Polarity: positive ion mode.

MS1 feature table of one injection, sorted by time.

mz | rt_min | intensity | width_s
412.761 | 18.26 | 5.1e0 | 6
408.796 | 18.27 | 3.8e1 | 3
276.902 | 18.27 | 1.8e1 | 3
169.983 | 18.27 | 1.4e1 | 3
201.000 | 18.27 | 7.1e0 | 4
156.973 | 18.28 | 1.7e1 | 5
257.862 | 18.28 | 1.1e1 | 3
294.861 | 18.28 | 4.1e0 | 4
259.891 | 18.29 | 2.4e1 | 4
131.969 | 18.29 | 1.2e1 | 5
243.904 | 18.29 | 5.1e0 | 4
118.945 | 18.30 | 1.4e1 | 3
453.794 | 18.30 | 2.2e1 | 5
101.970 | 18.30 | 7.1e0 | 4
111.520 | 18.30 | 5.1e0 | 8
165.988 | 18.30 | 5.1e0 | 7
451.808 | 18.30 | 4.1e0 | 3
141.000 | 18.32 | 1.3e1 | 5
151.950 | 18.32 | 5.1e0 | 6
141.894 | 18.32 | 4.1e0 | 6
144.984 | 18.34 | 9.1e0 | 3
143.042 | 18.34 | 4.1e0 | 3
263.869 | 18.35 | 2.7e1 | 4
193.925 | 18.36 | 1.6e1 | 7
285.896 | 18.36 | 8.1e0 | 4
148.979 | 18.36 | 4.1e0 | 5
131.934 | 18.36 | 4.1e0 | 5
143.961 | 18.37 | 3.7e1 | 4
111.970 | 18.37 | 3.2e1 | 5
146.940 | 18.38 | 1.0e1 | 5
138.973 | 18.38 | 5.1e0 | 9
114.969 | 18.40 | 2.6e1 | 8
116.974 | 18.41 | 8.6e0 | 3
107.955 | 18.42 | 1.1e1 | 3
414.750 | 18.42 | 9.1e0 | 2
481.729 | 18.42 | 4.1e0 | 7
303.879 | 18.43 | 1.7e1 | 6
110.972 | 18.43 | 3.0e0 | 4
156.970 | 18.44 | 1.0e1 | 2
107.951 | 18.44 | 8.7e0 | 5
318.821 | 18.44 | 6.1e0 | 4
160.975 | 18.44 | 5.1e0 | 4
131.969 | 18.45 | 6.1e0 | 3
139.025 | 18.45 | 3.0e0 | 4
180.994 | 18.45 | 3.0e0 | 5
131.934 | 18.46 | 7.1e0 | 6
130.009 | 18.47 | 5.1e0 | 4
148.970 | 18.47 | 4.1e0 | 3
143.960 | 18.47 | 3.5e1 | 8
108.966 | 18.47 | 1.0e1 | 4
275.893 | 18.47 | 1.0e1 | 3
246.863 | 18.48 | 3.2e1 | 4
295.862 | 18.48 | 4.1e0 | 4
100.513 | 18.49 | 6.1e0 | 6
138.973 | 18.49 | 5.1e0 | 9
176.972 | 18.49 | 4.1e0 | 8
263.873 | 18.51 | 2.3e1 | 4
142.962 | 18.52 | 3.7e1 | 3
408.793 | 18.52 | 2.0e1 | 8
114.971 | 18.53 | 2.1e1 | 3
187.958 | 18.53 | 5.8e0 | 9
154.973 | 18.53 | 1.3e1 | 5
246.871 | 18.55 | 2.6e1 | 4
241.888 | 18.55 | 1.7e1 | 10
159.972 | 18.56 | 2.3e1 | 5
146.939 | 18.56 | 1.9e1 | 9
125.972 | 18.56 | 6.7e0 | 4
131.969 | 18.57 | 8.1e0 | 4
406.823 | 18.57 | 3.0e0 | 5
142.969 | 18.58 | 3.5e1 | 3
135.949 | 18.58 | 1.9e1 | 13
163.941 | 18.58 | 1.1e1 | 5
164.942 | 18.58 | 3.0e0 | 4
263.865 | 18.59 | 2.0e1 | 3
145.935 | 18.59 | 3.6e1 | 3
115.968 | 18.59 | 8.4e0 | 5
318.791 | 18.59 | 4.1e0 | 6
361.793 | 18.59 | 4.1e0 | 3
143.962 | 18.62 | 3.9e1 | 3
262.863 | 18.62 | 1.3e1 | 5
186.957 | 18.65 | 3.9e1 | 5
144.954 | 18.65 | 5.1e0 | 4
171.157 | 18.65 | 3.0e0 | 7
595.670 | 18.65 | 3.0e0 | 5
159.968 | 18.65 | 2.3e1 | 5
114.973 | 18.65 | 1.5e1 | 3
111.974 | 18.65 | 1.3e1 | 6
100.931 | 18.65 | 8.6e0 | 7
118.946 | 18.66 | 3.5e1 | 10
140.998 | 18.67 | 1.0e1 | 5
105.963 | 18.67 | 3.0e0 | 5
111.968 | 18.68 | 5.5e0 | 5
135.947 | 18.69 | 2.5e1 | 8
263.875 | 18.69 | 1.9e1 | 3
145.959 | 18.69 | 1.9e1 | 8
114.968 | 18.69 | 1.9e1 | 7
137.963 | 18.69 | 5.1e0 | 6
142.964 | 18.71 | 3.7e1 | 18
258.888 | 18.71 | 3.4e1 | 5
101.973 | 18.72 | 5.1e0 | 3
